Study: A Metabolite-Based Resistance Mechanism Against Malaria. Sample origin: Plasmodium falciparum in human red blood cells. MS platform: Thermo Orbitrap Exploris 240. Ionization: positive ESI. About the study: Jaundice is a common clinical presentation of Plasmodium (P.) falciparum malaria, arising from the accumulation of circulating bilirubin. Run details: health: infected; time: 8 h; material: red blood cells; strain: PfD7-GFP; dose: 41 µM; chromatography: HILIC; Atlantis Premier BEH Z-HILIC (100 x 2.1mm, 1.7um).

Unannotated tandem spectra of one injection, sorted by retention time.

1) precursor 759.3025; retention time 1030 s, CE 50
(654.361,92)
(753.727,100)

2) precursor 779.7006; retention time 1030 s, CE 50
(544.903,80)
(686.585,93)
(753.003,100)

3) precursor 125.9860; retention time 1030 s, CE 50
(48.062,49)
(84.960,89)
(108.045,100)
(110.858,64)

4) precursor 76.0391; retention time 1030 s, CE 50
(40.620,68)
(43.993,76)
(52.837,77)
(60.741,74)
(61.963,69)
(68.601,71)
(76.039,100)

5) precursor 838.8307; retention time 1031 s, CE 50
(110.072,100)
(120.081,46)
(129.102,77)
(662.717,29)

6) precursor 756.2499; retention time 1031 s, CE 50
(110.071,100)
(114.806,34)
(136.837,36)
(151.528,39)
(731.068,40)

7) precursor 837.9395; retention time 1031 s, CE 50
(105.870,59)
(110.071,100)
(120.081,70)
(139.817,68)
(146.840,69)
(154.029,65)
(233.857,69)
(370.664,69)
(621.467,70)
(738.781,71)

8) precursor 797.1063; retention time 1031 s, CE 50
(466.278,29)
(484.289,31)
(497.211,31)
(553.312,41)
(573.282,26)
(610.295,26)
(622.318,23)
(623.587,30)
(637.337,26)
(654.360,94)
(660.856,29)
(749.451,33)
(764.417,28)
(767.445,100)
(768.443,49)
(772.920,34)
(794.961,44)

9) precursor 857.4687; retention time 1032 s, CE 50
(468.193,71)
(626.884,82)
(789.962,100)

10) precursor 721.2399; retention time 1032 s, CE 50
(719.485,100)

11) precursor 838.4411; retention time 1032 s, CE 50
(110.071,100)
(198.394,29)
(459.301,30)
(479.052,33)

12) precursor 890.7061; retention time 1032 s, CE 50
(400.162,18)
(412.218,25)
(445.210,21)
(497.215,23)
(524.242,22)
(553.308,47)
(554.292,23)
(593.326,19)
(621.357,18)
(636.847,18)
(654.360,93)
(655.367,27)
(656.364,27)
(749.434,26)
(767.439,100)
(768.461,30)
(772.435,21)
(773.417,22)
(795.408,24)
(813.416,23)
(820.482,31)
(866.514,36)

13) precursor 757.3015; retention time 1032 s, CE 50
(467.186,66)
(654.365,85)
(753.394,100)

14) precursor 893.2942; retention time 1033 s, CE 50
(441.197,38)
(654.360,72)
(767.449,100)

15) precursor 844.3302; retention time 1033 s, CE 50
(656.378,100)
(767.430,100)
(779.000,74)

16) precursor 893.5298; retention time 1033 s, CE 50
(467.188,56)
(574.501,42)
(654.361,100)
(655.365,46)
(723.160,46)
(749.436,69)
(767.440,70)
(772.418,46)
(806.410,51)
(836.483,69)

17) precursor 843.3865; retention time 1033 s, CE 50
(552.291,62)
(654.354,100)
(756.404,74)
(772.424,76)

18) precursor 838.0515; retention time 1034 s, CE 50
(110.071,100)
(131.191,59)
(162.219,62)
(224.091,60)
(228.427,84)
(228.603,62)
(616.343,60)

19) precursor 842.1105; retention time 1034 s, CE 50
(553.305,51)
(640.837,48)
(654.366,100)
(767.441,65)
(768.436,69)
(787.202,58)
(793.887,54)
(807.452,52)
(823.031,65)
(838.399,59)

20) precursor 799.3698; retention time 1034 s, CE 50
(582.286,45)
(654.357,100)
(767.437,95)

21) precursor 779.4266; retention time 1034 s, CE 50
(424.237,75)
(443.945,88)
(725.938,100)

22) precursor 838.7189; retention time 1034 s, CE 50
(430.999,96)
(784.907,100)

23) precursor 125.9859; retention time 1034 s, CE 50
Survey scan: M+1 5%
(40.249,62)
(70.277,58)
(84.960,73)
(94.738,61)
(108.045,100)
(120.820,64)

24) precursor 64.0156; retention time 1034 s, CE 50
(44.598,93)
(46.773,100)
(48.079,89)
(48.605,95)

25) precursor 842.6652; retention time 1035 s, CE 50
(423.391,81)
(470.771,79)
(475.034,85)
(508.652,81)
(515.132,83)
(543.609,76)
(550.262,78)
(565.962,79)
(572.907,78)
(579.174,70)
(591.843,74)
(654.700,95)
(675.937,76)
(727.422,100)
(789.416,82)
(820.749,83)
(823.372,85)
(840.956,76)

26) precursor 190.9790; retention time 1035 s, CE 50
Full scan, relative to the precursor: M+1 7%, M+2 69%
(44.546,25)
(44.633,27)
(53.275,26)
(105.963,100)

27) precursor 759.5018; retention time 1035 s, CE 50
(524.246,44)
(654.362,100)

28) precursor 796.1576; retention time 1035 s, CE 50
(422.469,98)
(652.254,100)

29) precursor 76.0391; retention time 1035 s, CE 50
(50.439,71)
(58.065,100)
(64.170,80)
(67.256,74)
(76.039,93)

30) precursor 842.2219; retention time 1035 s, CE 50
(654.361,100)

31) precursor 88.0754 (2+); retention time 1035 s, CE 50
(43.018,16)
(44.355,11)
(52.004,11)
(55.001,11)
(70.065,59)
(82.281,11)
(88.076,100)

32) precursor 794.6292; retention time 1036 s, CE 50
(109.304,61)
(110.072,100)
(113.724,84)
(198.344,64)
(204.355,65)
(228.438,88)
(315.355,67)

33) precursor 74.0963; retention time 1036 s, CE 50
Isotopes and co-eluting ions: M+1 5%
(46.065,10)
(74.096,100)

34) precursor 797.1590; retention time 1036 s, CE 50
(466.276,27)
(467.184,44)
(538.233,26)
(553.313,41)
(601.999,36)
(637.331,32)
(654.359,100)
(696.358,32)
(724.372,34)
(749.440,38)
(767.446,86)
(768.447,48)
(777.424,44)
(788.746,34)
(795.431,32)
(797.162,88)

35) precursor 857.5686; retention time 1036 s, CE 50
(910.119,75)
(914.114,100)
(1141.625,89)

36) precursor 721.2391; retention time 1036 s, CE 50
(654.368,100)

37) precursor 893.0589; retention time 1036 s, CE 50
(412.220,79)
(767.441,100)
(768.456,75)
(772.914,72)

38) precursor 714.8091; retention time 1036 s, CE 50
(402.903,92)
(412.570,72)
(421.400,74)
(431.051,82)
(433.523,74)
(435.213,98)
(436.585,79)
(453.199,93)
(457.895,77)
(470.623,82)
(505.293,85)
(536.690,100)
(557.523,97)
(588.424,92)
(609.041,75)
(647.681,85)
(662.710,93)
(679.838,89)

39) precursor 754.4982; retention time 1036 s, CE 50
(153.898,88)
(249.170,85)
(335.809,93)
(365.784,100)
(496.974,79)

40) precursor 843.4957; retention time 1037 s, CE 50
(403.594,45)
(460.759,46)
(654.347,72)
(682.615,46)
(767.448,100)
(768.444,74)
(775.919,59)

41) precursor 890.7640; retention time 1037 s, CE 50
(405.228,26)
(445.209,27)
(467.189,20)
(553.311,44)
(554.281,22)
(637.335,26)
(654.358,86)
(655.364,43)
(693.365,22)
(726.383,22)
(749.435,27)
(750.435,28)
(767.441,100)
(768.444,35)
(772.430,36)
(772.943,28)
(773.419,22)
(813.421,27)
(820.481,37)
(864.479,21)
(866.501,54)
(867.510,29)

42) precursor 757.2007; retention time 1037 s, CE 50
(445.207,59)
(553.302,77)
(654.368,100)

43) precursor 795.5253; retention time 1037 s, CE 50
(110.072,100)
(226.710,60)
(228.438,82)
(308.435,68)

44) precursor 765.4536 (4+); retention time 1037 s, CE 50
(238.733,88)
(319.422,94)
(344.488,83)
(382.042,100)
(450.256,92)
(1006.826,88)

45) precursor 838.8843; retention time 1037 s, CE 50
(110.072,100)
(120.081,56)
(129.103,56)
(150.935,27)
(303.063,23)
(549.134,25)

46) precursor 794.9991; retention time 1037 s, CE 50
(84.081,75)
(110.071,100)
(312.129,67)
(324.370,73)
(394.664,75)

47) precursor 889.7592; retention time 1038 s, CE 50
(620.439,100)

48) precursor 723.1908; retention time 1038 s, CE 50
(479.783,100)

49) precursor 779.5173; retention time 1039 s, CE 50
(789.975,100)
(904.798,80)

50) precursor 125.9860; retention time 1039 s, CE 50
(63.887,35)
(73.584,38)
(84.960,39)
(108.045,100)

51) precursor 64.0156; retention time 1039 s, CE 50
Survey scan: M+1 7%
(56.867,100)

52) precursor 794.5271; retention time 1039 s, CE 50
(108.707,85)
(156.885,89)
(416.295,100)

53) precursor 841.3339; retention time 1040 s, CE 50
(466.276,34)
(467.186,24)
(524.247,27)
(546.255,18)
(553.313,44)
(554.290,22)
(620.858,24)
(637.325,22)
(654.355,100)
(655.362,34)
(656.362,28)
(656.871,19)
(693.375,23)
(729.405,21)
(749.438,36)
(767.444,81)
(768.448,51)
(772.924,29)
(797.421,22)
(820.483,31)
(822.429,22)
(839.440,18)

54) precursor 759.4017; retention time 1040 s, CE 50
(452.736,100)
(579.794,93)

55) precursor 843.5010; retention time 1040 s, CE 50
(538.236,54)
(654.357,100)

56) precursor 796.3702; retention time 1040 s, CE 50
(1206.645,84)
(1795.655,81)
(3132.178,100)

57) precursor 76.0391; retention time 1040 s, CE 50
(71.452,54)
(76.039,100)

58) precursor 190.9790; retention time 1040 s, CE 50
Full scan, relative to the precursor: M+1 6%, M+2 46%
(63.428,28)
(64.325,27)
(86.107,28)
(105.963,100)
(111.060,31)

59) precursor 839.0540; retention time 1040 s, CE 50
(95.060,38)
(110.071,100)
(120.081,37)
(129.102,33)
(239.939,26)
(356.892,26)
(443.791,32)
(548.516,29)
(717.550,32)
(766.620,30)
(797.956,29)

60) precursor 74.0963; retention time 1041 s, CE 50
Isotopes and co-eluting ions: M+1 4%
(46.065,10)
(74.096,100)

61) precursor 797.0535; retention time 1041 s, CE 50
(466.288,32)
(524.247,32)
(530.291,33)
(538.231,38)
(654.358,100)
(767.448,86)
(768.446,38)

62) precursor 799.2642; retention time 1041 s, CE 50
(412.221,50)
(524.246,50)
(636.326,52)
(637.338,50)
(654.359,92)
(698.378,44)
(767.438,100)

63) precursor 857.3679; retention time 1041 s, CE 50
(649.047,55)
(762.405,70)
(789.983,100)
